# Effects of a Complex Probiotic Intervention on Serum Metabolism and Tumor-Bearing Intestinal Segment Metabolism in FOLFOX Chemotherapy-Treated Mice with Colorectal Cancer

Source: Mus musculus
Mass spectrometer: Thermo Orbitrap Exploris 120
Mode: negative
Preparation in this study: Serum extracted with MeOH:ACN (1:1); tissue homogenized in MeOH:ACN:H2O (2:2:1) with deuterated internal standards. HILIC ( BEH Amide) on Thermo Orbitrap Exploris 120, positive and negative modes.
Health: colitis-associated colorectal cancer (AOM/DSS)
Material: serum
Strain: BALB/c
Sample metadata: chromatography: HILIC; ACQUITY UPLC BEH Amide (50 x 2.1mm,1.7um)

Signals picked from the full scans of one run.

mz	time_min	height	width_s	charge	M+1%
1009.468	3.36	1.3e6	4	2	125
886.463	3.36	1.3e6	5	-	-
1050.468	3.36	1.1e6	5	2	83
533.989	3.36	1.1e6	5	-	-
1184.950	3.36	1.0e6	3	-	-
1021.449	3.36	9.1e5	3	-	-
770.973	3.36	7.7e5	3	-	-
980.446	3.36	7.7e5	3	-	-
740.501	3.36	7.5e5	5	-	-
305.051	3.36	6.8e5	3	-	-
73.111	3.36	3.4e5	5	-	-
1102.949	3.37	1.7e6	4	-	-
897.942	3.37	1.7e6	3	-	-
647.969	3.37	1.6e6	3	-	-
635.988	3.37	1.6e6	4	2	47
845.462	3.37	1.5e6	5	2	82
676.990	3.37	1.3e6	6	2	46
628.475	3.37	1.3e6	4	-	-
1143.950	3.37	1.2e6	4	-	-
763.459	3.37	1.2e6	3	2	64
804.460	3.37	1.1e6	4	-	-
1062.451	3.37	1.1e6	3	-	-
966.955	3.37	1.0e6	4	-	-
898.444	3.37	8.4e5	3	-	-
587.474	3.37	8.1e5	6	-	-
782.955	3.37	7.0e5	3	-	-
939.446	3.37	7.0e5	3	-	-
917.939	3.37	6.5e5	2	-	-
1048.960	3.37	6.0e5	4	-	-
402.998	3.37	5.6e5	8	-	-
1155.933	3.37	5.2e5	3	-	-
876.939	3.37	4.3e5	4	-	-
116.972	3.37	3.6e5	5	-	-
463.011	3.37	2.5e5	5	-	-
729.972	3.38	1.7e6	3	-	-
594.987	3.38	1.5e6	5	2	38
1032.927	3.38	1.4e6	3	1	22
856.940	3.38	1.4e6	4	-	-
744.061	3.38	1.4e6	2	-	-
774.938	3.38	1.3e6	3	-	-
815.940	3.38	1.2e6	4	-	-
950.924	3.38	1.1e6	3	-	-
884.952	3.38	1.1e6	8	-	-
1073.928	3.38	9.9e5	3	-	-
909.922	3.38	9.4e5	3	1	23
802.950	3.38	8.9e5	5	-	-
991.925	3.38	8.4e5	3	2	69
868.921	3.38	8.0e5	5	1	34
389.999	3.38	7.9e5	3	-	-
823.954	3.38	7.3e5	3	-	-
864.956	3.38	7.1e5	3	-	-
730.474	3.38	7.1e5	4	-	-
689.473	3.38	6.4e5	3	-	-
648.471	3.38	5.4e5	3	-	-
681.456	3.38	5.2e5	3	2	91
659.950	3.38	4.9e5	3	-	-
962.906	3.38	4.3e5	3	-	-
775.441	3.38	4.1e5	3	-	-
1044.909	3.38	3.9e5	2	-	-
835.936	3.38	3.9e5	3	-	-
1138.896	3.38	3.1e5	3	-	-
252.045	3.40	1.5e6	2	-	-
283.102	3.40	1.2e6	3	-	-
545.970	3.40	1.2e6	5	-	-
639.953	3.40	1.2e6	5	-	-
606.968	3.40	1.2e6	4	-	-
741.951	3.40	8.8e5	3	-	-
604.016	3.40	8.2e5	7	-	-
722.458	3.40	7.8e5	8	-	-
538.046	3.40	6.6e5	3	-	-
733.937	3.40	6.4e5	5	-	-
700.952	3.40	6.4e5	4	-	-
720.947	3.40	5.6e5	5	-	-
692.935	3.40	5.0e5	5	-	-
119.016	3.40	5.0e5	3	-	-
456.044	3.40	4.8e5	3	-	-
794.934	3.40	3.9e5	5	-	-
640.456	3.40	3.7e5	3	-	-
683.487	3.40	3.6e5	2	-	-
816.442	3.40	3.5e5	3	-	-
504.969	3.40	3.0e5	3	-	-
921.905	3.40	2.9e5	3	-	-
822.977	3.40	2.7e5	3	-	-
734.439	3.40	2.6e5	3	-	-
620.049	3.40	2.2e5	3	-	-
908.915	3.40	2.1e5	3	-	-
130.062	3.41	1.7e6	3	-	-
540.076	3.41	1.6e6	3	-	-
294.067	3.41	1.4e6	2	-	-
480.055	3.41	1.0e6	3	-	-
622.078	3.41	9.8e5	2	-	-
728.042	3.41	9.4e5	2	-	-
565.967	3.41	7.4e5	4	-	-
101.024	3.41	4.8e5	15	-	-
179.055	3.41	4.7e5	3	-	-
522.015	3.41	4.5e5	3	-	-
827.920	3.41	4.2e5	3	-	-
618.949	3.41	4.1e5	5	-	-
753.934	3.41	3.5e5	3	-	-
215.039	3.41	3.5e5	3	-	-
